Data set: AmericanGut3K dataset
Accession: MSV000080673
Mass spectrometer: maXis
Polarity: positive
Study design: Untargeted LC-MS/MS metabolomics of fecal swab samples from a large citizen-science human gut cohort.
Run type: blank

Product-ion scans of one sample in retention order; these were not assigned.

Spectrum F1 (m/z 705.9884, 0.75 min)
|| m/z || I(rel) ||
|| 86.0950 || 7 ||
|| 453.7709 || 5 ||
|| 504.7941 || 5 ||
|| 598.2675 || 5 ||
|| 602.0191 || 5 ||
|| 626.9219 || 5 ||
|| 644.0089 || 100 ||
|| 645.0129 || 13 ||
|| 646.0072 || 8 ||
|| 705.9819 || 16 ||

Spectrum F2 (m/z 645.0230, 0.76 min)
|| m/z || I(rel) ||
|| 291.8353 || 87 ||
|| 322.8319 || 53 ||
|| 472.7834 || 100 ||
|| 473.9307 || 51 ||
|| 492.0575 || 60 ||
|| 542.5320 || 84 ||
|| 603.4871 || 53 ||
|| 617.9886 || 69 ||
|| 623.6925 || 64 ||
|| 641.9972 || 69 ||

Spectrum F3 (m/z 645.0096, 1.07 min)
|| m/z || I(rel) ||
|| 345.1114 || 59 ||
|| 362.1859 || 95 ||
|| 396.0862 || 59 ||
|| 407.0231 || 66 ||
|| 429.7117 || 73 ||
|| 444.8611 || 86 ||
|| 467.8270 || 80 ||
|| 562.1676 || 100 ||
|| 584.2685 || 57 ||
|| 622.9465 || 64 ||

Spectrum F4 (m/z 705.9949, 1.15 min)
|| m/z || I(rel) ||
|| 207.9699 || 7 ||
|| 247.9016 || 7 ||
|| 256.9949 || 11 ||
|| 470.1758 || 8 ||
|| 477.9982 || 8 ||
|| 485.1677 || 7 ||
|| 530.9277 || 8 ||
|| 582.0217 || 9 ||
|| 602.0021 || 14 ||
|| 644.0096 || 100 ||

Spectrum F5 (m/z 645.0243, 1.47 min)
|| m/z || I(rel) ||
|| 181.9663 || 68 ||
|| 297.0061 || 94 ||
|| 438.8158 || 85 ||
|| 459.9330 || 74 ||
|| 560.5170 || 88 ||
|| 581.7854 || 59 ||
|| 602.0164 || 74 ||
|| 603.0407 || 71 ||
|| 610.7438 || 100 ||
|| 621.0304 || 62 ||

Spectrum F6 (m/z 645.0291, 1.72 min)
|| m/z || I(rel) ||
|| 101.0043 || 80 ||
|| 121.1034 || 58 ||
|| 144.9822 || 65 ||
|| 283.0123 || 63 ||
|| 289.9881 || 70 ||
|| 291.6925 || 100 ||
|| 360.2484 || 52 ||
|| 547.0577 || 85 ||
|| 562.7439 || 75 ||
|| 575.9309 || 68 ||

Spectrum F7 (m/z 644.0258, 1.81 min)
|| m/z || I(rel) ||
|| 212.9165 || 50 ||
|| 218.0090 || 52 ||
|| 254.9268 || 56 ||
|| 342.9593 || 57 ||
|| 349.1671 || 61 ||
|| 453.1725 || 67 ||
|| 575.4466 || 100 ||
|| 576.9767 || 67 ||
|| 578.7625 || 56 ||
|| 602.0261 || 81 ||

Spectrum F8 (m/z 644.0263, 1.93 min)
|| m/z || I(rel) ||
|| 204.9340 || 81 ||
|| 253.0336 || 74 ||
|| 340.8784 || 93 ||
|| 404.9756 || 67 ||
|| 437.0784 || 67 ||
|| 453.0086 || 65 ||
|| 602.0190 || 74 ||
|| 636.1555 || 72 ||
|| 641.0057 || 100 ||
|| 641.0645 || 70 ||

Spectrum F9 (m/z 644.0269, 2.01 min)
|| m/z || I(rel) ||
|| 393.9707 || 46 ||
|| 453.8117 || 37 ||
|| 494.4654 || 42 ||
|| 520.0142 || 34 ||
|| 573.0125 || 37 ||
|| 587.4738 || 41 ||
|| 602.0312 || 100 ||
|| 624.9982 || 37 ||
|| 641.0134 || 51 ||
|| 641.4938 || 35 ||

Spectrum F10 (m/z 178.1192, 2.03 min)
|| m/z || I(rel) ||
|| 84.9620 || 11 ||
|| 91.0531 || 9 ||
|| 131.0004 || 7 ||
|| 149.0085 || 8 ||
|| 150.0135 || 7 ||
|| 153.9367 || 11 ||
|| 153.9564 || 7 ||
|| 154.9448 || 7 ||
|| 167.0651 || 10 ||
|| 178.1219 || 100 ||

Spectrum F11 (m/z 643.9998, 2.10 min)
|| m/z || I(rel) ||
|| 398.0665 || 49 ||
|| 439.3326 || 67 ||
|| 499.5954 || 42 ||
|| 501.9871 || 43 ||
|| 520.0950 || 54 ||
|| 580.8765 || 47 ||
|| 582.1343 || 40 ||
|| 583.7163 || 53 ||
|| 639.9258 || 40 ||
|| 641.0091 || 100 ||

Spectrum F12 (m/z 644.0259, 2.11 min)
|| m/z || I(rel) ||
|| 232.8788 || 48 ||
|| 328.0282 || 54 ||
|| 377.0059 || 50 ||
|| 414.8626 || 57 ||
|| 504.7907 || 48 ||
|| 524.9515 || 78 ||
|| 548.4046 || 89 ||
|| 578.4653 || 57 ||
|| 602.0275 || 100 ||
|| 608.1570 || 61 ||

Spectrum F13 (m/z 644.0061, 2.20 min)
|| m/z || I(rel) ||
|| 124.9686 || 8 ||
|| 373.9674 || 8 ||
|| 453.3594 || 9 ||
|| 478.9119 || 9 ||
|| 570.1219 || 9 ||
|| 574.5485 || 12 ||
|| 602.0229 || 9 ||
|| 605.0729 || 9 ||
|| 641.0057 || 15 ||
|| 644.0093 || 100 ||

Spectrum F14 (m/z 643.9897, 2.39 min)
|| m/z || I(rel) ||
|| 156.1030 || 33 ||
|| 259.0435 || 29 ||
|| 300.1046 || 29 ||
|| 380.8840 || 32 ||
|| 524.9052 || 32 ||
|| 526.7802 || 49 ||
|| 537.8578 || 29 ||
|| 565.4433 || 31 ||
|| 589.9616 || 35 ||
|| 641.0060 || 100 ||

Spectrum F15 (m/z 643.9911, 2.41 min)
|| m/z || I(rel) ||
|| 209.0881 || 98 ||
|| 376.3423 || 81 ||
|| 428.8480 || 100 ||
|| 464.9877 || 72 ||
|| 497.6022 || 62 ||
|| 502.8987 || 77 ||
|| 571.8599 || 64 ||
|| 600.9006 || 72 ||
|| 602.0288 || 77 ||
|| 641.5103 || 66 ||

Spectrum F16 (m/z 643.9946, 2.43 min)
|| m/z || I(rel) ||
|| 264.9520 || 57 ||
|| 430.9600 || 38 ||
|| 449.8298 || 51 ||
|| 460.3661 || 48 ||
|| 478.8521 || 100 ||
|| 504.5027 || 52 ||
|| 526.9728 || 43 ||
|| 573.1068 || 40 ||
|| 603.0332 || 62 ||
|| 641.0112 || 66 ||

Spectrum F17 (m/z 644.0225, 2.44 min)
|| m/z || I(rel) ||
|| 246.0740 || 94 ||
|| 420.4743 || 66 ||
|| 443.2151 || 62 ||
|| 466.9622 || 54 ||
|| 479.7113 || 84 ||
|| 486.9821 || 58 ||
|| 491.7976 || 66 ||
|| 528.9689 || 62 ||
|| 623.7976 || 60 ||
|| 638.7422 || 100 ||

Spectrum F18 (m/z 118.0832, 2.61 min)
|| m/z || I(rel) ||
|| 94.9423 || 4 ||
|| 118.0851 || 100 ||

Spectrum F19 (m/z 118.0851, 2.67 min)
|| m/z || I(rel) ||
|| 83.2925 || 4 ||
|| 95.5244 || 5 ||
|| 118.0854 || 100 ||

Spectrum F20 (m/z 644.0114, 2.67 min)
|| m/z || I(rel) ||
|| 148.1230 || 10 ||
|| 167.0000 || 9 ||
|| 318.7938 || 11 ||
|| 456.1282 || 8 ||
|| 471.2625 || 9 ||
|| 589.0706 || 10 ||
|| 640.9915 || 11 ||
|| 641.0233 || 9 ||
|| 641.5214 || 8 ||
|| 644.0164 || 100 ||

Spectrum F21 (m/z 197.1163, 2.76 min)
|| m/z || I(rel) ||
|| 84.9559 || 10 ||
|| 107.0829 || 9 ||
|| 133.1066 || 8 ||
|| 135.1179 || 8 ||
|| 156.9433 || 8 ||
|| 161.0977 || 8 ||
|| 162.0976 || 7 ||
|| 170.9737 || 14 ||
|| 179.9491 || 6 ||
|| 197.1184 || 100 ||

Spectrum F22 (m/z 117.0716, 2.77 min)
|| m/z || I(rel) ||
|| 91.0537 || 52 ||
|| 106.9901 || 40 ||
|| 115.0519 || 100 ||

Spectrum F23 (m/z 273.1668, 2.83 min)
|| m/z || I(rel) ||
|| 79.0529 || 8 ||
|| 113.0639 || 13 ||
|| 158.0552 || 7 ||
|| 173.9979 || 7 ||
|| 187.0328 || 7 ||
|| 208.0621 || 8 ||
|| 211.0980 || 9 ||
|| 250.9374 || 7 ||
|| 253.9316 || 9 ||
|| 273.1702 || 100 ||

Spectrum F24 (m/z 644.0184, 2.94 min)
|| m/z || I(rel) ||
|| 198.8849 || 12 ||
|| 301.0579 || 9 ||
|| 451.0168 || 8 ||
|| 476.1401 || 9 ||
|| 488.1984 || 11 ||
|| 512.8852 || 10 ||
|| 582.0236 || 9 ||
|| 641.0037 || 42 ||
|| 641.1807 || 9 ||
|| 644.0120 || 100 ||

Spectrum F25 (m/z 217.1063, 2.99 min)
|| m/z || I(rel) ||
|| 148.9504 || 100 ||
|| 159.1177 || 61 ||
|| 191.9460 || 79 ||
|| 193.0014 || 73 ||
|| 206.9851 || 88 ||

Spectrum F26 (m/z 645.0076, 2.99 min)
|| m/z || I(rel) ||
|| 290.9240 || 57 ||
|| 291.0779 || 63 ||
|| 313.0542 || 65 ||
|| 319.0895 || 75 ||
|| 437.0082 || 57 ||
|| 461.9810 || 78 ||
|| 469.3371 || 100 ||
|| 485.1334 || 95 ||
|| 505.4520 || 72 ||
|| 569.1850 || 75 ||

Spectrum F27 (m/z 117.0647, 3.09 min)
|| m/z || I(rel) ||
|| 93.0368 || 43 ||
|| 115.0506 || 100 ||

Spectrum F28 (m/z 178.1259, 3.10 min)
|| m/z || I(rel) ||
|| 97.9900 || 6 ||
|| 119.0427 || 16 ||
|| 136.9309 || 12 ||
|| 137.9238 || 6 ||
|| 150.0127 || 5 ||
|| 154.9440 || 7 ||
|| 155.0558 || 13 ||
|| 163.9686 || 5 ||
|| 172.9704 || 6 ||
|| 178.1227 || 100 ||

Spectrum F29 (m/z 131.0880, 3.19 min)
|| m/z || I(rel) ||
|| 80.9905 || 5 ||
|| 86.0172 || 10 ||
|| 86.0951 || 28 ||
|| 104.0064 || 4 ||
|| 113.9637 || 8 ||
|| 116.0560 || 6 ||
|| 122.0175 || 7 ||
|| 125.9599 || 7 ||
|| 131.0845 || 100 ||

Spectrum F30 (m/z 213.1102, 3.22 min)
|| m/z || I(rel) ||
|| 83.0205 || 14 ||
|| 84.9589 || 8 ||
|| 85.0267 || 11 ||
|| 95.0856 || 12 ||
|| 106.9650 || 9 ||
|| 131.0922 || 9 ||
|| 159.1188 || 6 ||
|| 170.9153 || 8 ||
|| 195.1159 || 23 ||
|| 213.1075 || 100 ||

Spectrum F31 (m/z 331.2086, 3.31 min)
|| m/z || I(rel) ||
|| 190.0902 || 3 ||
|| 203.9595 || 2 ||
|| 230.9626 || 2 ||
|| 263.0590 || 3 ||
|| 272.1632 || 2 ||
|| 286.0795 || 2 ||
|| 295.9160 || 2 ||
|| 305.8929 || 3 ||
|| 329.1917 || 12 ||
|| 331.2093 || 100 ||

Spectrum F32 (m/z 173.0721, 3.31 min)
|| m/z || I(rel) ||
|| 106.0603 || 40 ||
|| 120.9470 || 34 ||
|| 131.9998 || 51 ||
|| 133.0140 || 44 ||
|| 149.9940 || 84 ||
|| 150.0126 || 100 ||
|| 166.9850 || 28 ||

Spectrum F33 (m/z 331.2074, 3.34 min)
|| m/z || I(rel) ||
|| 175.1460 || 3 ||
|| 213.9888 || 3 ||
|| 227.1934 || 5 ||
|| 250.9364 || 3 ||
|| 265.0773 || 3 ||
|| 271.0734 || 3 ||
|| 302.0842 || 3 ||
|| 305.1199 || 4 ||
|| 329.1885 || 12 ||
|| 331.2079 || 100 ||

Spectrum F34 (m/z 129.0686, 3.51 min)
|| m/z || I(rel) ||
|| 100.0755 || 6 ||
|| 115.9865 || 11 ||
|| 116.0006 || 15 ||
|| 122.9873 || 5 ||
|| 129.0685 || 100 ||

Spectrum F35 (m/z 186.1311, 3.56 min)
|| m/z || I(rel) ||
|| 84.9475 || 6 ||
|| 127.0931 || 7 ||
|| 141.1295 || 5 ||
|| 143.9570 || 5 ||
|| 144.0012 || 7 ||
|| 145.1079 || 12 ||
|| 163.1139 || 100 ||
|| 181.1222 || 19 ||
|| 181.9530 || 6 ||
|| 186.1285 || 10 ||

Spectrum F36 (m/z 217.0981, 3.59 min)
|| m/z || I(rel) ||
|| 95.0179 || 57 ||
|| 98.9769 || 93 ||
|| 124.9880 || 85 ||
|| 151.9391 || 57 ||
|| 170.9064 || 40 ||
|| 170.9658 || 75 ||
|| 177.0000 || 62 ||
|| 192.9534 || 100 ||
|| 194.9296 || 62 ||

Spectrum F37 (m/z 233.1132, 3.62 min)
|| m/z || I(rel) ||
|| 91.0546 || 12 ||
|| 99.9902 || 8 ||
|| 134.9591 || 9 ||
|| 220.0602 || 11 ||
|| 221.0858 || 9 ||
|| 228.0016 || 10 ||
|| 233.1137 || 100 ||

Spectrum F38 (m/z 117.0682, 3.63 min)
|| m/z || I(rel) ||
|| 86.0835 || 7 ||
|| 115.0536 || 24 ||
|| 117.0688 || 100 ||

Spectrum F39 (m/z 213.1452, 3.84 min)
|| m/z || I(rel) ||
|| 121.0973 || 9 ||
|| 143.9965 || 9 ||
|| 150.0646 || 8 ||
|| 161.1338 || 9 ||
|| 170.9590 || 7 ||
|| 178.9354 || 8 ||
|| 181.0450 || 10 ||
|| 197.1194 || 7 ||
|| 206.9291 || 8 ||
|| 213.1434 || 100 ||

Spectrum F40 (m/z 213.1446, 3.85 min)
|| m/z || I(rel) ||
|| 143.9996 || 6 ||
|| 160.9641 || 5 ||
|| 193.9507 || 5 ||
|| 195.1211 || 15 ||
|| 213.1446 || 100 ||

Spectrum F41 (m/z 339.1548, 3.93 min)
|| m/z || I(rel) ||
|| 155.1434 || 8 ||
|| 163.0040 || 10 ||
|| 175.1270 || 7 ||
|| 194.9931 || 11 ||
|| 197.0384 || 13 ||
|| 211.0833 || 10 ||
|| 247.9314 || 9 ||
|| 322.9565 || 9 ||
|| 337.1331 || 10 ||
|| 339.1583 || 100 ||

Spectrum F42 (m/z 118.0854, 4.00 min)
|| m/z || I(rel) ||
|| 91.0536 || 10 ||
|| 114.0429 || 5 ||
|| 115.0612 || 7 ||
|| 118.0859 || 100 ||

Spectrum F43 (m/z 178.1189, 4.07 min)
|| m/z || I(rel) ||
|| 119.0456 || 28 ||
|| 120.0526 || 7 ||
|| 141.0078 || 11 ||
|| 150.0928 || 8 ||
|| 158.9590 || 8 ||
|| 178.1208 || 100 ||

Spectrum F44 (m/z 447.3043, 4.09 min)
|| m/z || I(rel) ||
|| 115.0953 || 78 ||
|| 227.0410 || 69 ||
|| 270.1521 || 59 ||
|| 281.0123 || 59 ||
|| 319.2096 || 73 ||
|| 356.1699 || 69 ||
|| 359.2556 || 75 ||
|| 387.0138 || 84 ||
|| 431.2422 || 71 ||
|| 445.2741 || 100 ||

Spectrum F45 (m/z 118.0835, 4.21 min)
|| m/z || I(rel) ||
|| 91.0558 || 8 ||
|| 118.0853 || 100 ||

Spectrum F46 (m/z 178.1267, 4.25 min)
|| m/z || I(rel) ||
|| 91.0549 || 9 ||
|| 119.0510 || 9 ||
|| 136.9303 || 7 ||
|| 149.0120 || 11 ||
|| 149.9420 || 11 ||
|| 155.0688 || 10 ||
|| 155.9714 || 6 ||
|| 166.9978 || 11 ||
|| 178.1228 || 100 ||

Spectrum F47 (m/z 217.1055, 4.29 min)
|| m/z || I(rel) ||
|| 84.9600 || 8 ||
|| 125.0916 || 8 ||
|| 135.0039 || 8 ||
|| 149.0051 || 9 ||
|| 165.0906 || 10 ||
|| 178.9199 || 10 ||
|| 179.0056 || 12 ||
|| 186.8900 || 6 ||
|| 204.0889 || 8 ||
|| 217.1042 || 100 ||

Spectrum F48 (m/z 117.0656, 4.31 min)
|| m/z || I(rel) ||
|| 74.9295 || 77 ||
|| 100.0710 || 100 ||

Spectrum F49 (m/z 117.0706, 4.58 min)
|| m/z || I(rel) ||
|| 74.9296 || 30 ||
|| 117.0667 || 100 ||

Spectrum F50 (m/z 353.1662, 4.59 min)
|| m/z || I(rel) ||
|| 99.9860 || 46 ||
|| 115.0529 || 51 ||
|| 143.1068 || 41 ||
|| 179.0305 || 39 ||
|| 221.1562 || 100 ||
|| 237.0934 || 49 ||
|| 250.1014 || 54 ||
|| 307.0712 || 47 ||
|| 313.0140 || 41 ||
|| 331.1143 || 49 ||

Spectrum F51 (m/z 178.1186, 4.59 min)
|| m/z || I(rel) ||
|| 98.9866 || 4 ||
|| 119.0466 || 19 ||
|| 119.0876 || 6 ||
|| 150.0140 || 8 ||
|| 153.9746 || 6 ||
|| 159.0559 || 6 ||
|| 178.1223 || 100 ||

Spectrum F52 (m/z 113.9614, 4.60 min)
|| m/z || I(rel) ||
|| 90.9443 || 9 ||
|| 108.9575 || 8 ||
|| 113.9616 || 100 ||

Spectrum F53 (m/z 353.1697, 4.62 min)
|| m/z || I(rel) ||
|| 136.9108 || 7 ||
|| 174.9930 || 8 ||
|| 179.0232 || 5 ||
|| 236.9934 || 6 ||
|| 278.1157 || 6 ||
|| 290.9738 || 6 ||
|| 313.1932 || 7 ||
|| 324.1852 || 6 ||
|| 351.2042 || 5 ||
|| 353.1725 || 100 ||

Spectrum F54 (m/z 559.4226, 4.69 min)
|| m/z || I(rel) ||
|| 117.0902 || 90 ||
|| 118.0941 || 40 ||
|| 175.1325 || 97 ||
|| 233.1698 || 55 ||
|| 393.9757 || 27 ||
|| 439.4828 || 49 ||
|| 531.9319 || 28 ||
|| 541.3420 || 28 ||
|| 541.3949 || 100 ||
|| 542.3961 || 43 ||

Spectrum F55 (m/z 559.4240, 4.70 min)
|| m/z || I(rel) ||
|| 117.0908 || 58 ||
|| 118.0948 || 24 ||
|| 155.0987 || 19 ||
|| 175.1285 || 35 ||
|| 233.1743 || 57 ||
|| 291.2201 || 45 ||
|| 349.2509 || 24 ||
|| 541.3970 || 100 ||
|| 542.3880 || 31 ||
|| 559.4224 || 89 ||

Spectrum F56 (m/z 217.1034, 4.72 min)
|| m/z || I(rel) ||
|| 173.1164 || 7 ||
|| 202.0738 || 8 ||
|| 204.9305 || 6 ||
|| 213.0115 || 10 ||
|| 217.1006 || 100 ||

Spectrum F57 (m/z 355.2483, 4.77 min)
|| m/z || I(rel) ||
|| 86.0974 || 9 ||
|| 165.0214 || 8 ||
|| 179.9352 || 6 ||
|| 223.0583 || 5 ||
|| 225.0709 || 6 ||
|| 279.1216 || 11 ||
|| 307.8548 || 7 ||
|| 319.2075 || 9 ||
|| 331.2079 || 6 ||
|| 355.2447 || 100 ||

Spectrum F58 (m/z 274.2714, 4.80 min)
|| m/z || I(rel) ||
|| 106.0821 || 6 ||
|| 110.9695 || 10 ||
|| 119.0760 || 8 ||
|| 172.9599 || 7 ||
|| 226.0301 || 10 ||
|| 229.1918 || 8 ||
|| 230.2481 || 6 ||
|| 231.1008 || 7 ||
|| 244.0946 || 9 ||
|| 274.2748 || 100 ||

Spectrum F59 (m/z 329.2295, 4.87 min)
|| m/z || I(rel) ||
|| 81.0685 || 9 ||
|| 98.9818 || 9 ||
|| 136.9202 || 6 ||
|| 163.1117 || 11 ||
|| 166.1004 || 8 ||
|| 191.0746 || 12 ||
|| 263.9208 || 8 ||
|| 305.1480 || 9 ||
|| 327.2461 || 8 ||
|| 329.2327 || 100 ||

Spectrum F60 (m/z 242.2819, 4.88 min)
|| m/z || I(rel) ||
|| 131.0883 || 6 ||
|| 153.0723 || 6 ||
|| 183.9877 || 12 ||
|| 189.9587 || 15 ||
|| 211.9453 || 6 ||
|| 212.9972 || 9 ||
|| 223.9462 || 9 ||
|| 231.1231 || 6 ||
|| 232.2844 || 14 ||
|| 242.2812 || 100 ||
